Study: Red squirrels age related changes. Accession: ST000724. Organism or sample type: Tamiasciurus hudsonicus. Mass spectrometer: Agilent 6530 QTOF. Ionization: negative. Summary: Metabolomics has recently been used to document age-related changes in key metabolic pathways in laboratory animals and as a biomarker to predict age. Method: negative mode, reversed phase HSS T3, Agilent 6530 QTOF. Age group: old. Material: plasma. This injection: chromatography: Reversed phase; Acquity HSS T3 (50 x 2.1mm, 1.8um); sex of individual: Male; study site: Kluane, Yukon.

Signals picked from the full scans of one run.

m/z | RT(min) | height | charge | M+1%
896.532 | 21.99 | 4.3e3 | 1 | 53
453.162 | 21.99 | 2.7e3 | - | -
816.572 | 22.00 | 6.3e3 | 1 | 56
690.278 | 22.00 | 2.5e3 | 1 | 35
814.559 | 22.00 | 2.2e3 | - | -
363.219 | 22.00 | 2.0e3 | - | -
622.291 | 22.00 | 8.0e3 | 1 | 29
636.262 | 22.00 | 7.9e3 | 1 | 45
700.306 | 22.00 | 5.7e3 | 1 | 32
694.289 | 22.00 | 3.2e3 | 1 | 41
635.413 | 22.00 | 1.9e3 | - | -
712.264 | 22.00 | 1.5e3 | - | -
424.158 | 22.00 | 1.5e3 | - | -
762.278 | 22.00 | 1.5e3 | - | -
504.310 | 22.01 | 8.1e3 | 1 | 36
650.277 | 22.01 | 7.5e3 | 1 | 42
592.329 | 22.01 | 2.1e3 | - | -
768.294 | 22.01 | 1.6e3 | - | -
566.546 | 22.01 | 1.5e3 | - | -
836.544 | 22.02 | 4.6e3 | 1 | 61
129.936 | 22.02 | 4.3e3 | - | -
361.238 | 22.03 | 6.0e3 | 1 | 23
173.926 | 22.03 | 4.8e3 | - | -
384.229 | 22.03 | 3.3e3 | - | -
257.211 | 22.03 | 3.0e3 | - | -
899.587 | 22.03 | 2.3e3 | 1 | 51
179.055 | 22.03 | 2.1e3 | - | -
132.868 | 22.03 | 1.9e3 | - | -
315.119 | 22.03 | 1.7e3 | - | -
367.164 | 22.03 | 1.7e3 | - | -
151.040 | 22.03 | 1.4e3 | - | -
119.036 | 22.04 | 7.2e3 | 1 | 9
314.119 | 22.04 | 7.0e3 | - | -
544.268 | 22.04 | 6.9e3 | 1 | 29
337.238 | 22.04 | 6.0e3 | - | -
378.268 | 22.04 | 5.8e3 | - | -
957.596 | 22.04 | 4.0e3 | 1 | 58
365.165 | 22.04 | 3.7e3 | - | -
646.291 | 22.04 | 2.8e3 | - | -
385.215 | 22.04 | 2.7e3 | - | -
279.226 | 22.04 | 2.7e3 | - | -
674.276 | 22.04 | 2.4e3 | 1 | 61
379.260 | 22.04 | 2.1e3 | - | -
466.296 | 22.04 | 1.9e3 | - | -
357.228 | 22.04 | 1.8e3 | - | -
860.544 | 22.04 | 1.7e3 | - | -
322.244 | 22.04 | 1.7e3 | - | -
403.144 | 22.04 | 1.5e3 | - | -
263.166 | 22.04 | 1.4e3 | - | -
381.260 | 22.05 | 7.9e3 | - | -
656.319 | 22.05 | 7.7e3 | 1 | 41
594.306 | 22.05 | 5.5e3 | 1 | 39
602.305 | 22.05 | 3.0e3 | - | -
660.261 | 22.05 | 2.6e3 | 1 | 36
285.116 | 22.05 | 2.4e3 | - | -
119.908 | 22.05 | 2.1e3 | - | -
98.939 | 22.05 | 2.1e3 | - | -
215.033 | 22.05 | 2.0e3 | - | -
576.206 | 22.05 | 1.9e3 | - | -
534.236 | 22.05 | 1.8e3 | 1 | 35
953.560 | 22.05 | 1.8e3 | 1 | 51
662.293 | 22.05 | 1.7e3 | - | -
724.305 | 22.05 | 1.7e3 | 1 | 47
857.537 | 22.05 | 1.6e3 | - | -
598.251 | 22.05 | 1.5e3 | - | -
328.160 | 22.05 | 1.5e3 | - | -
460.364 | 22.05 | 9.6e3 | 1 | 25
450.335 | 22.05 | 7.5e3 | - | -
591.348 | 22.05 | 2.5e3 | - | -
534.241 | 22.05 | 1.6e3 | - | -
619.292 | 22.05 | 1.6e3 | - | -
981.595 | 22.05 | 1.5e3 | 1 | 54
467.315 | 22.05 | 1.5e3 | - | -
604.298 | 22.05 | 1.4e3 | - | -
568.269 | 22.06 | 3.9e3 | - | -
163.897 | 22.06 | 3.8e3 | - | -
498.320 | 22.06 | 3.4e3 | 1 | 33
583.328 | 22.06 | 3.3e3 | - | -
438.264 | 22.06 | 3.1e3 | 1 | 34
307.157 | 22.06 | 2.1e3 | - | -
347.254 | 22.07 | 1.5e3 | - | -
552.331 | 22.08 | 6.2e3 | 1 | 34
407.289 | 22.08 | 3.1e3 | 1 | 32
311.170 | 22.09 | 6.9e3 | 1 | 23
862.554 | 22.09 | 5.8e3 | - | -
469.317 | 22.09 | 3.0e3 | 1 | 35
248.961 | 22.09 | 2.2e3 | - | -
389.164 | 22.09 | 1.9e3 | - | -
335.221 | 22.10 | 8.4e3 | 1 | 21
132.942 | 22.10 | 1.6e3 | - | -
575.360 | 22.10 | 1.5e3 | - | -
864.559 | 22.10 | 1.4e3 | - | -
636.261 | 22.11 | 6.7e3 | 1 | 47
622.291 | 22.11 | 6.6e3 | - | -
832.571 | 22.11 | 5.5e3 | 1 | 51
700.306 | 22.11 | 5.5e3 | - | -
378.273 | 22.11 | 4.4e3 | - | -
269.212 | 22.11 | 4.1e3 | - | -
365.231 | 22.11 | 3.7e3 | 1 | 26
349.238 | 22.11 | 3.7e3 | 1 | 28
816.575 | 22.11 | 3.4e3 | 1 | 54
840.512 | 22.11 | 2.9e3 | 1 | 57
694.287 | 22.11 | 2.5e3 | 1 | 51
439.116 | 22.11 | 2.2e3 | - | -
345.243 | 22.11 | 1.8e3 | - | -
712.262 | 22.11 | 1.7e3 | - | -
788.541 | 22.11 | 1.5e3 | 1 | 49
650.278 | 22.12 | 7.9e3 | 1 | 42
227.201 | 22.12 | 5.7e3 | - | -
790.529 | 22.12 | 2.3e3 | - | -
621.366 | 22.12 | 2.2e3 | - | -
840.523 | 22.12 | 2.0e3 | 1 | 83
213.185 | 22.13 | 6.7e3 | - | -
447.189 | 22.13 | 2.3e3 | - | -
383.222 | 22.13 | 2.3e3 | - | -
732.517 | 22.13 | 2.3e3 | - | -
699.431 | 22.13 | 1.5e3 | - | -
621.506 | 22.14 | 9.3e3 | 1 | 41
957.709 | 22.14 | 7.0e3 | - | -
701.448 | 22.14 | 6.1e3 | 1 | 38
382.182 | 22.14 | 3.7e3 | - | -
399.185 | 22.14 | 2.5e3 | 1 | 39
581.311 | 22.14 | 2.0e3 | - | -
959.707 | 22.14 | 1.8e3 | - | -
386.198 | 22.15 | 4.2e3 | - | -
589.544 | 22.15 | 1.7e3 | - | -
652.435 | 22.15 | 1.6e3 | - | -
225.186 | 22.15 | 6.1e3 | 1 | 19
279.229 | 22.16 | 2.6e3 | 1 | 19
880.433 | 22.16 | 2.4e3 | - | -
591.342 | 22.16 | 2.1e3 | - | -
878.435 | 22.16 | 2.0e3 | - | -
674.280 | 22.16 | 1.5e3 | 1 | 47
602.306 | 22.16 | 1.4e3 | 1 | 46
953.564 | 22.17 | 6.4e3 | 1 | 50
977.564 | 22.17 | 4.5e3 | 1 | 59
479.297 | 22.17 | 4.0e3 | - | -
798.520 | 22.17 | 2.1e3 | 1 | 45
410.140 | 22.18 | 4.4e3 | - | -
249.183 | 22.18 | 3.0e3 | - | -
576.204 | 22.18 | 2.3e3 | 1 | 51
463.276 | 22.18 | 2.0e3 | - | -
437.120 | 22.18 | 1.7e3 | - | -
544.268 | 22.19 | 6.6e3 | - | -
469.318 | 22.19 | 5.5e3 | - | -
295.227 | 22.19 | 5.3e3 | 1 | 22
490.298 | 22.19 | 1.9e3 | - | -
367.164 | 22.19 | 1.7e3 | - | -
480.311 | 22.20 | 6.1e3 | 1 | 34
626.277 | 22.20 | 4.7e3 | 1 | 39
365.166 | 22.20 | 2.8e3 | - | -
614.338 | 22.20 | 1.5e3 | - | -
792.569 | 22.20 | 1.5e3 | 1 | 59
311.257 | 22.20 | 3.6e3 | 1 | 18
828.547 | 22.20 | 3.5e3 | - | -
351.253 | 22.20 | 2.4e3 | - | -
852.549 | 22.20 | 2.2e3 | - | -
947.613 | 22.20 | 1.8e3 | 1 | 55
451.307 | 22.20 | 1.8e3 | - | -
173.925 | 22.20 | 1.7e3 | - | -
369.207 | 22.21 | 5.3e3 | - | -
397.293 | 22.21 | 3.2e3 | 1 | 33
700.306 | 22.21 | 2.6e3 | 1 | 32
620.318 | 22.21 | 2.1e3 | - | -
868.569 | 22.21 | 1.8e3 | - | -
840.523 | 22.21 | 1.6e3 | - | -
546.314 | 22.21 | 1.6e3 | - | -
600.286 | 22.21 | 1.6e3 | - | -
845.573 | 22.21 | 1.4e3 | - | -
257.212 | 22.22 | 7.3e3 | 1 | 19
342.114 | 22.22 | 4.0e3 | - | -
305.246 | 22.22 | 1.9e3 | - | -
732.515 | 22.22 | 1.9e3 | - | -
708.518 | 22.22 | 1.6e3 | - | -
297.160 | 22.22 | 1.5e3 | - | -
375.254 | 22.23 | 7.7e3 | 1 | 28
281.173 | 22.23 | 6.3e3 | 1 | 16
313.112 | 22.23 | 3.4e3 | - | -
332.085 | 22.23 | 3.0e3 | - | -
259.192 | 22.23 | 2.7e3 | - | -
622.293 | 22.23 | 2.7e3 | 1 | 33
464.280 | 22.23 | 2.6e3 | - | -
595.385 | 22.23 | 2.0e3 | - | -
128.950 | 22.23 | 1.7e3 | - | -
658.333 | 22.24 | 4.0e3 | 1 | 41
134.892 | 22.24 | 3.3e3 | - | -
361.121 | 22.24 | 2.2e3 | - | -
347.257 | 22.24 | 1.7e3 | - | -
144.923 | 22.25 | 8.6e3 | 1 | 17
279.165 | 22.25 | 7.4e3 | 1 | 17
275.170 | 22.25 | 4.1e3 | 1 | 26
174.955 | 22.25 | 2.8e3 | - | -
163.897 | 22.25 | 2.0e3 | - | -
389.162 | 22.25 | 1.5e3 | - | -
489.357 | 22.25 | 7.6e3 | 1 | 36
381.260 | 22.25 | 5.0e3 | 1 | 31
131.944 | 22.25 | 4.7e3 | - | -
882.584 | 22.25 | 3.9e3 | 1 | 54
908.597 | 22.25 | 2.3e3 | 1 | 60
864.561 | 22.25 | 2.0e3 | - | -
